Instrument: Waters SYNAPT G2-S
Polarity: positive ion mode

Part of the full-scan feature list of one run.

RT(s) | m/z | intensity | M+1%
773 | 122.097 | 1.8e3 | -
773 | 257.136 | 1.5e3 | -
773 | 341.267 | 5.7e2 | -
773 | 193.133 | 4.9e2 | -
773 | 393.298 | 4.7e2 | -
773 | 191.129 | 4.5e2 | -
773 | 285.206 | 4.3e2 | -
773 | 333.335 | 4.3e2 | -
773 | 305.155 | 4.1e2 | -
773 | 221.163 | 3.9e2 | -
773 | 245.134 | 3.9e2 | -
773 | 733.547 | 3.9e2 | -
773 | 787.578 | 3.7e2 | -
773 | 359.202 | 3.6e2 | -
773 | 155.155 | 3.4e2 | -
773 | 312.258 | 2.4e2 | -
773 | 175.122 | 2.3e2 | -
776 | 207.112 | 6.1e2 | -
776 | 333.095 | 5.9e2 | -
776 | 402.357 | 3.7e2 | -
776 | 240.003 | 3.4e2 | -
776 | 468.208 | 2.6e2 | -
776 | 327.900 | 2.0e2 | -
781 | 245.100 | 1.3e3 | -
781 | 483.179 | 7.4e2 | -
781 | 341.264 | 6.1e2 | -
781 | 399.179 | 4.8e2 | -
781 | 138.092 | 3.5e2 | -
781 | 350.253 | 3.1e2 | -
781 | 429.317 | 3.0e2 | -
785 | 164.119 | 6.4e2 | -
785 | 247.168 | 6.3e2 | -
785 | 157.084 | 5.7e2 | -
785 | 258.138 | 3.3e2 | -
785 | 179.119 | 3.2e2 | -
785 | 453.850 | 2.9e2 | -
785 | 415.153 | 2.9e2 | -
789 | 232.897 | 2.1e3 | -
789 | 259.915 | 1.1e3 | -
789 | 139.915 | 1.0e3 | -
789 | 213.146 | 1.0e3 | -
789 | 331.209 | 9.4e2 | -
789 | 107.967 | 9.2e2 | -
789 | 234.894 | 8.8e2 | -
789 | 123.941 | 7.5e2 | -
789 | 259.116 | 5.2e2 | -
789 | 214.113 | 4.8e2 | -
789 | 201.112 | 4.7e2 | -
789 | 313.162 | 4.5e2 | -
789 | 114.894 | 3.9e2 | -
789 | 250.179 | 3.7e2 | -
789 | 303.107 | 3.6e2 | -
789 | 376.217 | 3.4e2 | -
793 | 368.872 | 1.6e3 | -
793 | 352.898 | 1.6e3 | -
793 | 274.873 | 1.5e3 | -
793 | 478.835 | 1.4e3 | -
793 | 216.923 | 1.4e3 | -
793 | 682.798 | 1.4e3 | -
793 | 384.845 | 1.3e3 | -
793 | 248.871 | 1.3e3 | -
793 | 572.832 | 1.0e3 | -
793 | 504.845 | 9.4e2 | -
793 | 112.896 | 8.5e2 | -
793 | 447.903 | 8.0e2 | -
793 | 438.855 | 7.9e2 | -
793 | 520.820 | 7.3e2 | -
793 | 250.869 | 6.7e2 | -
793 | 178.122 | 6.6e2 | -
793 | 354.894 | 6.4e2 | -
793 | 370.868 | 6.4e2 | -
793 | 740.751 | 6.4e2 | -
793 | 768.759 | 6.0e2 | -
793 | 761.580 | 5.5e2 | -
793 | 454.828 | 5.2e2 | -
793 | 698.775 | 4.8e2 | -
793 | 286.952 | 4.0e2 | -
793 | 818.670 | 3.2e2 | -
798 | 514.874 | 3.5e3 | -
798 | 194.118 | 3.4e3 | -
798 | 106.951 | 3.4e3 | -
798 | 702.864 | 3.2e3 | -
798 | 582.861 | 3.2e3 | -
798 | 650.848 | 3.0e3 | -
798 | 734.809 | 2.9e3 | 31
798 | 122.925 | 2.9e3 | -
798 | 802.796 | 2.8e3 | -
798 | 498.900 | 2.7e3 | -
798 | 174.938 | 2.6e3 | -
798 | 566.886 | 2.6e3 | -
798 | 666.822 | 2.5e3 | -
798 | 144.983 | 2.4e3 | -
798 | 634.874 | 2.3e3 | -
798 | 105.955 | 2.3e3 | -
798 | 310.912 | 2.2e3 | -
798 | 530.847 | 2.1e3 | -
798 | 598.836 | 2.0e3 | -
798 | 436.858 | 1.6e3 | -
798 | 158.097 | 1.6e3 | -
798 | 294.938 | 1.4e3 | -
798 | 420.884 | 1.3e3 | -
798 | 146.981 | 1.3e3 | -
798 | 326.887 | 1.3e3 | -
798 | 803.812 | 1.2e3 | -
798 | 640.820 | 1.2e3 | -
798 | 190.912 | 1.2e3 | -
798 | 719.849 | 1.1e3 | -
798 | 463.877 | 1.1e3 | -
798 | 750.784 | 1.1e3 | -
798 | 724.778 | 1.0e3 | -
798 | 410.849 | 9.7e2 | -
798 | 452.832 | 9.6e2 | -
798 | 614.809 | 9.4e2 | -
798 | 244.923 | 8.9e2 | -
798 | 546.821 | 8.4e2 | -
798 | 667.837 | 8.3e2 | -
798 | 290.075 | 8.1e2 | -
798 | 395.889 | 7.7e2 | -
798 | 656.793 | 7.2e2 | -
798 | 124.924 | 7.1e2 | -
798 | 479.851 | 7.0e2 | -
798 | 108.081 | 6.9e2 | -
798 | 379.913 | 6.4e2 | -
798 | 710.806 | 6.4e2 | -
798 | 149.083 | 6.3e2 | -
798 | 327.904 | 6.2e2 | -
798 | 599.850 | 5.9e2 | -
798 | 178.159 | 4.0e2 | -
798 | 249.047 | 3.4e2 | -
798 | 152.082 | 3.2e2 | -
798 | 385.292 | 3.1e2 | -
801 | 213.111 | 3.3e3 | -
801 | 148.087 | 3.0e3 | -
801 | 121.040 | 1.4e3 | -
801 | 149.072 | 4.4e2 | -
805 | 143.960 | 2.9e3 | -
805 | 101.965 | 2.0e3 | -
805 | 104.955 | 1.7e3 | -
805 | 133.064 | 1.1e3 | -
810 | 156.890 | 3.1e3 | -
810 | 241.884 | 3.1e3 | -
810 | 197.917 | 2.1e3 | -
810 | 108.962 | 1.8e3 | -
810 | 122.965 | 1.7e3 | -
810 | 109.970 | 1.3e3 | -
810 | 225.911 | 1.1e3 | -
810 | 258.862 | 7.1e2 | -
810 | 123.955 | 4.5e2 | -
810 | 202.895 | 3.9e2 | -
810 | 221.895 | 3.0e2 | -
813 | 213.889 | 1.8e3 | -
813 | 115.980 | 7.1e2 | -
813 | 113.941 | 5.7e2 | -
813 | 177.958 | 5.1e2 | -
818 | 111.969 | 2.4e3 | -
818 | 230.890 | 2.0e3 | -
818 | 154.968 | 7.1e2 | -
818 | 125.954 | 4.5e2 | -
818 | 134.942 | 4.3e2 | -
818 | 154.991 | 3.4e2 | -
821 | 258.886 | 7.8e2 | -
821 | 160.965 | 7.0e2 | -
821 | 193.930 | 7.0e2 | -
821 | 112.980 | 4.5e2 | -
821 | 199.182 | 3.7e2 | -
826 | 295.837 | 6.1e2 | -
826 | 139.964 | 5.2e2 | -
826 | 311.837 | 5.1e2 | -
826 | 136.463 | 3.5e2 | -
826 | 162.939 | 2.8e2 | -
826 | 178.910 | 2.7e2 | -
829 | 262.858 | 1.8e3 | -
829 | 188.938 | 1.2e3 | -
829 | 192.922 | 7.6e2 | -
829 | 182.058 | 5.7e2 | -
829 | 260.889 | 4.4e2 | -
829 | 128.972 | 3.6e2 | -
829 | 196.887 | 3.0e2 | -
829 | 238.938 | 2.8e2 | -
829 | 326.868 | 2.7e2 | -
833 | 142.967 | 2.5e3 | -
833 | 172.978 | 1.8e3 | -
833 | 131.951 | 1.7e3 | -
833 | 269.909 | 1.6e3 | -
833 | 135.993 | 1.1e3 | -
833 | 101.941 | 1.0e3 | -
833 | 392.816 | 8.5e2 | -
833 | 251.906 | 7.8e2 | -
833 | 172.863 | 7.7e2 | -
833 | 219.930 | 7.5e2 | -
833 | 193.933 | 7.1e2 | -
833 | 145.931 | 5.7e2 | -
833 | 196.410 | 5.6e2 | -
833 | 165.923 | 4.6e2 | -
833 | 110.961 | 4.2e2 | -
833 | 192.937 | 4.1e2 | -
833 | 216.934 | 3.9e2 | -
833 | 408.788 | 3.4e2 | -
833 | 231.961 | 3.0e2 | -
833 | 273.887 | 2.8e2 | -
